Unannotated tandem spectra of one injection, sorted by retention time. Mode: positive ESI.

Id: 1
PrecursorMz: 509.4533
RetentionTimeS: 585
mz_values: [509.4527, 341.2658, 256.3005, 316.2979]
intensity_values: [100, 2, 1, 1]

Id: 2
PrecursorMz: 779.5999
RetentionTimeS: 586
mz_values: [779.6000, 307.2618, 308.2668, 184.0733]
intensity_values: [100, 1, 1, 1]

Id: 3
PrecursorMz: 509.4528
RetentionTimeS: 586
mz_values: [509.4525, 341.2644, 284.3310, 256.2982]
intensity_values: [100, 2, 1, 1]

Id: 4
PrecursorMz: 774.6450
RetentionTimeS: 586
mz_values: [307.2627, 308.2648, 133.0876, 774.6482, 184.0762]
intensity_values: [100, 21, 4, 2, 2]

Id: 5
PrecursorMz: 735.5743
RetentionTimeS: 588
mz_values: [735.5743, 307.2619, 308.2674]
intensity_values: [100, 1, 1]

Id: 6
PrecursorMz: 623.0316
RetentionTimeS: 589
mz_values: [540.0083, 623.0322, 620.7084, 477.9882, 558.0165, 455.9863, 475.9955, 331.9547, 393.9744, 541.0068, 415.9754, 351.9600, 413.9762, 373.9633, 457.9729, 269.9388, 291.9391, 248.9762]
intensity_values: [100, 96, 42, 38, 30, 27, 26, 21, 20, 19, 13, 12, 12, 10, 8, 6, 6, 6]

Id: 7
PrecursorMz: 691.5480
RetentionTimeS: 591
mz_values: [691.5474]
intensity_values: [100]

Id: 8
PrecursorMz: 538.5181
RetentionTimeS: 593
mz_values: [536.6116, 208.2057, 300.3264, 209.2088, 264.2694, 196.2048, 226.2164, 282.2762, 301.3313, 284.3312, 227.2176]
intensity_values: [100, 93, 23, 14, 14, 11, 8, 7, 7, 5, 4]

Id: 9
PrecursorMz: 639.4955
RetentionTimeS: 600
mz_values: [307.2619, 639.4945, 308.2686, 637.7068, 245.2220, 636.6795, 109.0995, 177.0937, 95.0882, 195.1267, 251.1982, 309.1197, 636.5134, 97.1046, 338.3739, 356.2796, 468.2376, 300.2870]
intensity_values: [100, 76, 9, 6, 5, 5, 4, 4, 3, 3, 3, 3, 3, 3, 3, 3, 3, 3]

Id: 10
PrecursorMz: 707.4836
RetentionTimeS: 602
mz_values: [639.4977, 640.4962, 669.4437, 641.4982, 474.3873, 472.3600, 670.4556, 236.1500, 473.3797, 537.3173, 705.4236, 235.1444, 311.2660, 551.3165, 639.3683, 303.2347, 177.1168, 279.2313]
intensity_values: [100, 36, 18, 10, 10, 8, 6, 5, 5, 3, 3, 3, 3, 3, 3, 3, 3, 3]

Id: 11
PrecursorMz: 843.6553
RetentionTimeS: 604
mz_values: [843.6502, 309.2793, 840.7200, 310.2959, 328.2578, 219.1740, 841.6494, 207.2110, 146.0798, 354.4230, 229.1060, 839.7152, 782.7470, 283.2643, 222.9642, 839.6789, 192.1754, 290.0581]
intensity_values: [100, 17, 8, 7, 7, 5, 5, 5, 5, 5, 5, 4, 4, 4, 4, 4, 4, 4]

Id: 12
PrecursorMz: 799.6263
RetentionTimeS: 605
mz_values: [799.6271, 284.2623, 283.2615, 797.5215]
intensity_values: [100, 1, 1, 1]

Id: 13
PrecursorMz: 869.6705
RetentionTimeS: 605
mz_values: [869.6721, 310.2850, 799.6273, 184.0725, 866.7132, 865.6108, 867.6609, 867.7568, 252.9708, 311.2829, 866.5983, 221.1237, 537.3082, 217.1640, 444.3983, 308.2625, 805.5645, 809.7664]
intensity_values: [100, 2, 2, 1, 1, 1, 1, 1, 1, 1, 1, 1, 1, 1, 1, 1, 1, 1]

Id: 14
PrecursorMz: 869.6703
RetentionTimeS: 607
mz_values: [869.6699, 309.2784, 427.2189, 310.2723, 867.6832, 413.4579, 866.7149, 866.3669, 186.8829, 277.0867, 443.2826, 822.0168, 867.7375, 377.2123, 867.6302, 155.1057, 169.0510, 437.1885]
intensity_values: [100, 3, 2, 2, 2, 2, 2, 2, 2, 2, 2, 2, 2, 2, 2, 2, 2, 2]

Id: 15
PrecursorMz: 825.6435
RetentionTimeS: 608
mz_values: [825.6433, 309.2774, 310.2757, 222.0603, 821.6409, 823.6865, 823.6210, 822.6106]
intensity_values: [100, 2, 2, 1, 1, 1, 1, 1]

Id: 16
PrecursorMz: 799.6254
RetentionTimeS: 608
mz_values: [799.6260, 309.2752, 797.6164, 796.5784, 449.3056, 731.5530, 600.5618, 451.3167, 263.2622, 277.1818, 309.1067, 319.2371, 304.2365, 527.3343, 109.1035, 265.1067, 795.5708, 485.3055]
intensity_values: [100, 7, 4, 4, 3, 3, 2, 2, 2, 2, 2, 2, 2, 2, 2, 2, 2, 2]

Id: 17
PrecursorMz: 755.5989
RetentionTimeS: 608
mz_values: [755.6011, 184.0733, 283.2627, 284.2669]
intensity_values: [100, 3, 2, 1]

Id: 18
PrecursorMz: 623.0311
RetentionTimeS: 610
mz_values: [540.0073, 623.0328, 620.7070, 477.9874, 455.9885, 558.0178, 475.9879, 415.9695, 331.9527, 393.9709, 413.9753, 541.0071, 391.9725, 125.9930, 351.9597, 333.9454, 274.9309, 371.9649]
intensity_values: [100, 88, 42, 36, 28, 27, 22, 19, 17, 16, 15, 13, 9, 8, 7, 7, 7, 6]

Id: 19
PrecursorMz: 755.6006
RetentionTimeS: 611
mz_values: [755.6001, 685.4362, 284.2666, 184.0747, 686.4418, 283.2628, 687.4473]
intensity_values: [100, 3, 1, 1, 1, 1, 1]

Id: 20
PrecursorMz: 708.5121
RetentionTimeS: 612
mz_values: [495.2644, 551.3268, 607.3901, 552.3273, 663.4550, 608.3977, 496.2646, 439.2036, 283.2634, 664.4580, 609.4059, 497.2708, 553.3287, 440.2069, 383.1336, 663.3878, 441.2060, 665.4548]
intensity_values: [100, 82, 59, 37, 37, 30, 29, 23, 22, 18, 8, 7, 6, 6, 5, 4, 3, 3]

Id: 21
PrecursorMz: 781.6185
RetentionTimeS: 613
mz_values: [781.6184, 124.0908, 551.3277, 184.0781, 123.0937, 663.4548, 607.4022, 122.0942, 551.2803, 495.2756, 310.2750, 495.2246, 311.2796, 118.1232, 118.0801, 552.3182, 121.0710, 116.1473]
intensity_values: [100, 10, 7, 7, 6, 5, 4, 3, 2, 2, 2, 2, 2, 1, 1, 1, 1, 1]

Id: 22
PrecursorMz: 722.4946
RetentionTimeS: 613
mz_values: [685.4370, 551.3300, 495.2650, 607.3912, 552.3317, 663.4545, 608.3940, 496.2724, 439.2077, 664.4617, 686.4373, 609.4052, 497.2740, 553.3340, 665.4578, 703.4296, 495.1922, 685.3138]
intensity_values: [100, 61, 56, 47, 17, 17, 17, 14, 12, 10, 5, 5, 5, 4, 3, 3, 2, 2]

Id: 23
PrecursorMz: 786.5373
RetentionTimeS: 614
mz_values: [124.0882, 551.3264, 552.3365, 495.2656, 123.0948, 663.4557, 607.3943, 496.2698, 664.4582, 125.0862, 608.3970, 609.3906, 439.2022, 122.1009, 782.6016, 441.2163, 126.0946, 184.0018]
intensity_values: [100, 33, 23, 23, 17, 16, 16, 10, 9, 7, 6, 6, 5, 4, 3, 3, 3, 3]

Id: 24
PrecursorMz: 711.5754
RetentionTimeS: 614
mz_values: [711.5751, 495.2621, 551.3316, 607.3909, 552.3472, 663.4526, 496.2684, 608.4042, 664.4543, 283.2672, 608.8133, 708.5413, 648.3813, 474.3970, 223.0624, 440.2123, 551.2820, 609.4219]
intensity_values: [100, 17, 14, 13, 11, 7, 7, 7, 7, 4, 3, 3, 3, 3, 3, 3, 3, 3]

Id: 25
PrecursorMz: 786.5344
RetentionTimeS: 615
mz_values: [124.0887, 607.3932, 551.3278, 495.2645, 663.4520, 125.0869, 123.0941, 608.4030, 496.2635, 664.4598, 552.3446, 439.2063, 553.3367, 782.6172, 551.2758]
intensity_values: [100, 30, 29, 24, 15, 13, 10, 9, 8, 7, 6, 6, 4, 4, 3]

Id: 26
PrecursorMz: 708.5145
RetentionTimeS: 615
mz_values: [551.3297, 495.2656, 283.2642, 607.3909, 663.4519, 608.3922, 552.3296, 496.2659, 284.2662, 664.4561, 439.2092, 497.2776, 553.3395, 665.4828, 609.4048, 440.2141, 551.2618, 607.2753]
intensity_values: [100, 82, 79, 68, 44, 31, 27, 25, 22, 21, 13, 8, 6, 6, 5, 4, 4, 4]

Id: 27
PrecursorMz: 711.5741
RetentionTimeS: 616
mz_values: [711.5750, 495.2664, 607.3914, 551.3297, 552.3306, 663.4562, 608.3955, 496.2685, 664.4556, 439.2039, 553.3383, 609.4047, 497.2714, 440.2154, 665.4807, 383.1372, 495.2047]
intensity_values: [100, 14, 13, 13, 8, 7, 7, 6, 4, 3, 2, 2, 1, 1, 1, 1, 1]

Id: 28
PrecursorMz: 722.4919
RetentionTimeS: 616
mz_values: [685.4353, 495.2656, 551.3284, 607.3910, 663.4544, 496.2683, 608.3929, 552.3302, 439.2031, 664.4549, 686.4398, 553.3337, 609.3986, 440.2063]
intensity_values: [100, 32, 29, 21, 12, 10, 9, 9, 5, 5, 4, 3, 2, 2]

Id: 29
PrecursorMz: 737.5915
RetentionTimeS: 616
mz_values: [737.5900, 599.5026, 310.2795, 474.3694]
intensity_values: [100, 1, 1, 1]

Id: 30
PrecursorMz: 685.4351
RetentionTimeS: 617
mz_values: [685.4354]
intensity_values: [100]

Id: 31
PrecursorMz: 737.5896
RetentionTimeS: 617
mz_values: [737.5906, 599.5018, 474.3802, 309.2820, 475.3719, 310.2816, 311.2892]
intensity_values: [100, 1, 1, 1, 1, 1, 1]

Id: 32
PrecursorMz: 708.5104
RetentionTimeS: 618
mz_values: [495.2664, 551.3298, 607.3948, 663.4563, 552.3322, 496.2696, 608.3978, 439.2044, 664.4630, 283.2641, 609.3947, 665.4533, 440.2092, 553.3381, 474.3784, 495.1968, 284.2702, 497.2634]
intensity_values: [100, 84, 80, 45, 33, 29, 25, 18, 18, 12, 7, 6, 5, 5, 4, 3, 3, 3]

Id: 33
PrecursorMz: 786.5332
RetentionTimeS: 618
mz_values: [124.0889, 125.0858, 607.3881, 551.3311, 495.2668, 720.6478, 663.4562, 552.3337, 123.0912, 664.4620, 608.3966, 184.0765, 784.4966, 496.2657, 721.6446, 440.2193]
intensity_values: [100, 16, 14, 13, 12, 10, 8, 8, 6, 6, 5, 3, 3, 2, 2, 2]

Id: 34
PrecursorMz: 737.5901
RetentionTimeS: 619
mz_values: [737.5900, 599.5013, 474.3753, 310.2839, 475.3793, 164.0094, 309.2806]
intensity_values: [100, 2, 1, 1, 1, 1, 1]

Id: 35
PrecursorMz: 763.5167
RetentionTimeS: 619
mz_values: [101.0725, 164.0120, 621.4851, 120.9678, 599.5041, 719.4506, 720.4682, 600.4886, 457.2353, 98.0711, 721.4869, 161.1353, 135.1155, 623.5200, 622.4987, 107.0861, 439.2197, 495.2803]
intensity_values: [100, 26, 17, 16, 12, 5, 5, 5, 4, 4, 3, 3, 3, 3, 3, 3, 3, 2]

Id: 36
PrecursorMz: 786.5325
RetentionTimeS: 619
mz_values: [124.0880, 720.6471, 607.3977, 125.0841, 495.2655, 551.3299, 663.4549, 721.6562, 552.3456, 608.3942, 439.2155, 325.2150, 784.4998, 496.2632, 742.6294, 123.0932, 664.4631, 184.0723]
intensity_values: [100, 46, 19, 19, 18, 14, 13, 12, 8, 7, 5, 5, 5, 5, 5, 5, 4, 4]

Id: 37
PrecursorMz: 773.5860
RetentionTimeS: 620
mz_values: [773.5885, 219.1737, 220.1789, 511.3556, 509.3428, 163.1104, 109.0775, 305.1886, 453.2630, 203.1454, 221.1793, 110.0699, 184.0750, 291.1761]
intensity_values: [100, 85, 14, 5, 5, 4, 3, 3, 2, 2, 2, 2, 2, 2]

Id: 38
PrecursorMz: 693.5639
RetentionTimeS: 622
mz_values: [693.5623, 575.5031, 597.4818, 310.2823, 525.3776, 576.5044, 120.9670]
intensity_values: [100, 1, 1, 1, 1, 1, 1]

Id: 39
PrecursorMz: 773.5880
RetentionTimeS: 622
mz_values: [773.5874, 219.1746, 220.1780, 184.0740, 511.3544, 509.3425, 453.2786, 163.1128, 146.9878, 455.2860, 305.1884, 497.3397, 715.5125, 659.4398, 510.3452, 109.0761, 491.2664, 716.5000]
intensity_values: [100, 59, 16, 5, 5, 3, 3, 3, 3, 2, 2, 2, 2, 2, 2, 2, 2, 2]

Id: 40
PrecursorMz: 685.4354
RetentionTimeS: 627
mz_values: [685.4365, 615.4938, 616.4979, 617.4970, 309.2741, 367.3044]
intensity_values: [100, 52, 16, 4, 1, 1]

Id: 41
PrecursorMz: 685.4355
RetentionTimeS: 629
mz_values: [685.4364, 615.4951, 616.5063, 683.5868, 125.0595, 367.2977, 683.5132, 309.2780, 190.1793, 229.1984, 585.4993, 357.0568, 131.0825, 589.5399, 249.1965, 198.0772, 366.2827, 173.0868]
intensity_values: [100, 8, 5, 4, 2, 2, 2, 2, 2, 2, 2, 2, 2, 2, 2, 2, 2, 2]

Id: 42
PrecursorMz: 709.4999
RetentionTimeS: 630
mz_values: [641.5122, 642.5161, 551.3243, 474.3856, 643.5140, 236.1496, 608.4084, 607.3954, 325.2134, 495.2715, 496.2701, 472.3550, 475.3800, 663.4581]
intensity_values: [100, 34, 7, 6, 6, 6, 5, 5, 4, 3, 3, 3, 3, 2]

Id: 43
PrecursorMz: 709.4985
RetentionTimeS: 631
mz_values: [641.5117, 642.5195, 474.3785, 551.3293, 707.4197, 495.2630, 641.4392, 472.3677, 552.3432, 663.4626, 643.5305, 475.3808, 607.3877, 707.5515, 641.5939, 236.1516, 553.3363, 641.3881]
intensity_values: [100, 41, 14, 13, 10, 8, 8, 7, 7, 7, 7, 7, 6, 5, 4, 4, 4, 4]

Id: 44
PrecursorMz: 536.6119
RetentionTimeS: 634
mz_values: [536.6100, 282.2796, 300.3241, 284.3325, 534.5982, 283.2773, 301.3272, 299.3070, 281.2951, 285.3334, 109.1019, 309.0997, 354.8130, 95.0861]
intensity_values: [100, 16, 11, 5, 4, 3, 2, 2, 1, 1, 1, 1, 1, 1]

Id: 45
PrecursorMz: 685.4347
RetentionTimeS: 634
mz_values: [685.4361, 615.4937, 616.5015, 682.5665, 359.2523, 313.2750, 506.3400, 438.3284, 411.3564, 617.5098, 323.1333, 337.3105, 683.5046, 381.3178, 123.1155, 195.0979, 123.0432, 240.1853]
intensity_values: [100, 76, 38, 8, 5, 4, 4, 4, 3, 3, 3, 3, 3, 3, 3, 2, 2, 2]

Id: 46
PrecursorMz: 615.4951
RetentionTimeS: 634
mz_values: [615.4935, 613.5273, 313.2698, 283.2575, 337.2794, 613.5787, 102.0894, 217.1384, 612.5327, 425.1445, 135.0836, 148.1290, 271.1064, 113.0941, 355.2476, 133.1018, 151.1106, 138.1341]
intensity_values: [100, 31, 14, 12, 11, 9, 6, 6, 5, 5, 5, 5, 5, 5, 5, 5, 5, 4]

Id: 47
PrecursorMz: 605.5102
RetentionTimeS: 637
mz_values: [605.5109, 328.3564, 603.4697, 603.5569, 284.3338, 352.3867, 353.3967, 112.1130, 131.0933, 323.1889]
intensity_values: [100, 1, 1, 1, 1, 1, 1, 1, 1, 1]

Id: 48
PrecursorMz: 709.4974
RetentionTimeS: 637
mz_values: [641.5167, 642.5121, 643.5153, 474.3907, 267.1753, 473.3602, 663.4407, 236.1487, 642.4376, 339.2863, 472.3527, 301.1476, 456.3759, 409.3150, 427.3152, 359.2650, 283.1717, 495.2728]
intensity_values: [100, 33, 10, 8, 6, 5, 5, 4, 4, 4, 3, 3, 3, 3, 3, 3, 3, 3]

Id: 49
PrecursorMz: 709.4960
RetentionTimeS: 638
mz_values: [641.5068, 642.5234, 474.3766, 236.1573, 456.3665, 475.3800, 359.2537, 199.1515, 187.1101, 381.3206, 495.2635, 643.4925, 409.3152, 277.1447, 231.2130, 427.3255, 642.4627, 437.3442]
intensity_values: [100, 46, 28, 24, 15, 15, 14, 13, 12, 11, 11, 11, 10, 10, 9, 9, 9, 8]

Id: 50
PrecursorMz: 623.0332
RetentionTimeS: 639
mz_values: [540.0015, 623.0315, 477.9877, 558.0184, 475.9960, 455.9876, 620.7044, 393.9724, 289.9440, 353.9563, 415.9724, 541.0102, 413.9746, 351.9630, 457.9798, 602.0164, 331.9521, 395.9719]
intensity_values: [100, 86, 56, 28, 25, 24, 23, 21, 19, 13, 13, 12, 11, 11, 11, 9, 8, 8]

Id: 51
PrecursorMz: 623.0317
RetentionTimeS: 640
mz_values: [623.0349, 540.0056, 393.9689, 558.0146, 477.9929, 351.9602, 475.9926, 620.7101, 413.9744, 455.9866, 457.9837, 540.9990, 331.9533, 415.9743, 411.9838, 289.9427, 456.9875, 333.9488]
intensity_values: [100, 99, 37, 37, 36, 26, 24, 22, 20, 17, 16, 15, 14, 14, 13, 13, 11, 10]

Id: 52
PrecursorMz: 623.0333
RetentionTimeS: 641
mz_values: [540.0051, 623.0322, 558.0149, 477.9933, 393.9747, 620.7065, 455.9904, 413.9730, 541.0029, 476.0011, 415.9730, 331.9542, 351.9604, 329.9598, 287.9432, 245.9391, 290.9262, 379.1919]
intensity_values: [100, 95, 41, 38, 25, 23, 21, 15, 13, 12, 12, 11, 9, 7, 7, 7, 7, 6]

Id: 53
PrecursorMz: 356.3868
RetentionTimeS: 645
mz_values: [354.4075, 244.2633, 338.3736, 231.1427, 228.2639, 288.1589, 226.2522, 281.1078, 222.1574, 161.1708]
intensity_values: [100, 19, 5, 5, 5, 4, 4, 4, 4, 4]

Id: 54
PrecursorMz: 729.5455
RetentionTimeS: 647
mz_values: [729.5361, 686.4329, 685.4326, 688.4747, 727.5813, 337.2390, 627.4456, 727.4101, 645.5097, 283.2448, 187.1128, 727.4542, 333.1936, 147.1121, 456.3453, 300.0132, 371.1104]
intensity_values: [100, 20, 18, 9, 8, 7, 7, 7, 7, 7, 7, 7, 6, 6, 5, 5, 5]

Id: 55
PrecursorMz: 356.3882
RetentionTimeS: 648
mz_values: [354.4066, 356.3915, 244.2591, 354.3579, 226.2657, 310.3423, 229.2693, 118.1240, 254.2804, 266.2817]
intensity_values: [100, 12, 7, 6, 6, 4, 4, 3, 3, 3]

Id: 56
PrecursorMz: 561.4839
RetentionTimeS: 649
mz_values: [561.4857, 559.5207, 559.3764, 393.2997, 408.4482, 541.4031, 183.0642, 284.3317, 559.4683, 459.2876, 288.1660, 497.2061]
intensity_values: [100, 25, 7, 6, 5, 5, 5, 4, 4, 4, 4, 4]

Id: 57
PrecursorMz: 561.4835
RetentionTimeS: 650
mz_values: [561.4848, 559.5206, 559.4482, 125.1397, 220.1727, 268.2701, 277.0986, 352.3950, 376.4101, 219.1764, 137.1027, 191.1784]
intensity_values: [100, 34, 9, 7, 7, 6, 6, 6, 6, 6, 5, 5]

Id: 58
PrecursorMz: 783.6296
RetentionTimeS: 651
mz_values: [184.0733, 783.6380, 207.9998, 698.5306, 781.6000, 311.2910, 628.4821, 439.2263, 713.5257, 124.0885, 313.3169, 198.0751, 697.5389, 440.2190, 781.6865, 461.2103, 740.4333]
intensity_values: [100, 98, 22, 9, 8, 8, 7, 7, 7, 7, 6, 6, 6, 5, 5, 5, 5]

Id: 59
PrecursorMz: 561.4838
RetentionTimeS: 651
mz_values: [561.4876, 559.5239, 559.3893, 219.1734, 221.1822, 222.1618, 206.2045, 209.1214, 242.2478, 321.2296, 244.2152, 273.1803]
intensity_values: [100, 11, 9, 5, 4, 4, 4, 4, 4, 4, 4, 3]

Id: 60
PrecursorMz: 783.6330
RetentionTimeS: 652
mz_values: [783.6340, 184.0768, 206.0713, 262.2253, 124.0472, 210.9769, 697.5557, 120.9713, 739.4175, 133.1026, 119.0609, 780.5361, 185.0785, 505.2611, 207.9949, 740.4100, 717.5404, 344.9935]
intensity_values: [100, 45, 7, 7, 7, 6, 6, 6, 6, 5, 5, 5, 5, 5, 5, 5, 5, 5]

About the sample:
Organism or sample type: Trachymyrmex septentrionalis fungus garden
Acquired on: maXis
This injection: method: C18 reversed phase, ESI positive, maXis Q-TOF; extract: dichloromethane:methanol 2:1; material: ant trash material
Project: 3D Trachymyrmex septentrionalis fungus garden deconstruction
